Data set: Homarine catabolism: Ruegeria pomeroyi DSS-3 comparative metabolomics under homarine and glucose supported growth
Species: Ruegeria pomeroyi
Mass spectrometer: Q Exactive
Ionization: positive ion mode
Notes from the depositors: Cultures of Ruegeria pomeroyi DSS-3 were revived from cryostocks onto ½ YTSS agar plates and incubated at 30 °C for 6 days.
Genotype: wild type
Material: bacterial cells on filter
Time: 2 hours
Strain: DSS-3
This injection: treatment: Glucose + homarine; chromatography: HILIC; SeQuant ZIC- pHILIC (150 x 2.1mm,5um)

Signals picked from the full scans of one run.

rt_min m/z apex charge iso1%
11.82 112.0622 1.1e5 - -
11.82 98.0606 8.9e4 - -
11.82 111.0557 5.1e4 - -
11.82 127.0729 4.9e4 - -
11.82 363.0358 4.6e4 - -
11.82 96.0562 3.8e4 - -
11.82 161.0962 3.3e4 - -
11.82 69.0455 3.1e4 - -
11.82 86.0971 2.7e4 - -
11.82 111.0669 2.5e4 - -
11.82 121.0763 2.3e4 - -
11.82 156.0769 1.9e4 - -
11.82 151.0969 1.8e4 - -
11.82 153.0739 1.7e4 - -
11.84 392.1165 7.7e4 - -
11.84 70.0659 7.0e4 - -
11.84 102.0918 5.3e4 - -
11.84 367.9915 5.0e4 - -
11.84 399.1279 4.2e4 - -
11.84 392.2878 2.3e4 - -
11.84 151.1312 1.9e4 - -
11.84 120.0908 1.8e4 - -
11.84 171.1381 1.6e4 - -
11.84 105.0682 1.6e4 - -
11.85 588.2342 9.9e4 - -
11.85 133.0591 8.4e4 - -
11.85 102.0457 8.1e4 - -
11.85 395.1179 4.6e4 - -
11.85 374.1948 4.2e4 - -
11.85 128.0708 4.0e4 - -
11.85 169.0803 3.9e4 - -
11.85 154.0168 3.3e4 - -
11.85 730.2986 3.2e4 - -
11.85 184.0581 3.0e4 - -
11.85 277.1034 2.8e4 - -
11.85 132.0770 2.7e4 - -
11.85 204.1176 2.4e4 - -
11.85 389.9732 2.3e4 - -
11.85 193.1589 2.0e4 - -
11.85 302.0197 1.9e4 - -
11.85 270.1183 1.8e4 - -
11.85 259.1476 1.7e4 - -
11.87 379.1502 1.5e5 - -
11.87 731.3028 1.0e5 - -
11.87 151.0698 9.1e4 - -
11.87 116.0710 8.9e4 - -
11.87 430.1961 6.7e4 - -
11.87 355.1639 5.8e4 - -
11.87 375.1393 5.8e4 - -
11.87 288.0146 4.4e4 - -
11.87 455.1234 3.9e4 - -
11.87 68.0503 3.5e4 - -
11.87 120.0559 3.3e4 - -
11.87 263.0877 3.2e4 - -
11.87 344.0141 2.6e4 - -
11.87 251.0640 2.6e4 - -
11.87 148.1122 2.3e4 - -
11.87 73.0477 2.2e4 - -
11.87 247.9934 2.0e4 - -
11.87 106.0753 1.9e4 - -
11.87 147.9838 1.7e4 - -
11.89 96.0449 7.0e4 - -
11.89 564.1944 5.6e4 - -
11.89 125.0824 4.4e4 - -
11.89 586.1757 4.2e4 - -
11.89 335.1087 3.4e4 - -
11.89 182.0482 2.3e4 - -
11.89 191.1108 1.9e4 - -
11.89 97.0514 1.8e4 - -
11.89 128.1072 1.7e4 - -
11.89 587.2311 1.6e4 - -
11.90 337.1532 1.1e5 - -
11.90 69.0343 7.7e4 - -
11.90 170.0452 6.0e4 - -
11.90 397.0856 4.6e4 - -
11.90 140.0374 4.5e4 - -
11.90 184.0831 4.1e4 - -
11.90 120.0658 3.7e4 - -
11.90 204.0869 3.1e4 - -
11.90 211.1695 2.0e4 - -
11.90 171.0844 1.9e4 - -
11.90 105.0688 1.7e4 - -
11.90 150.1028 1.6e4 - -
11.92 262.0923 9.8e4 1 15
11.92 186.1070 4.2e4 - -
11.92 96.0813 2.0e4 - -
11.92 228.2324 1.9e4 - -
11.92 179.1261 1.9e4 - -
11.92 166.0864 1.7e4 - -
11.92 141.0660 1.7e4 - -
11.92 150.0762 1.6e4 - -
11.93 488.2016 1.3e5 - -
11.93 183.0266 6.2e4 - -
11.93 313.1435 5.0e4 - -
11.93 234.0975 2.9e4 - -
11.93 175.0715 2.4e4 - -
11.93 186.1854 2.0e4 - -
11.93 136.9710 1.8e4 - -
11.93 172.0969 1.7e4 - -
11.93 127.0504 1.6e4 - -
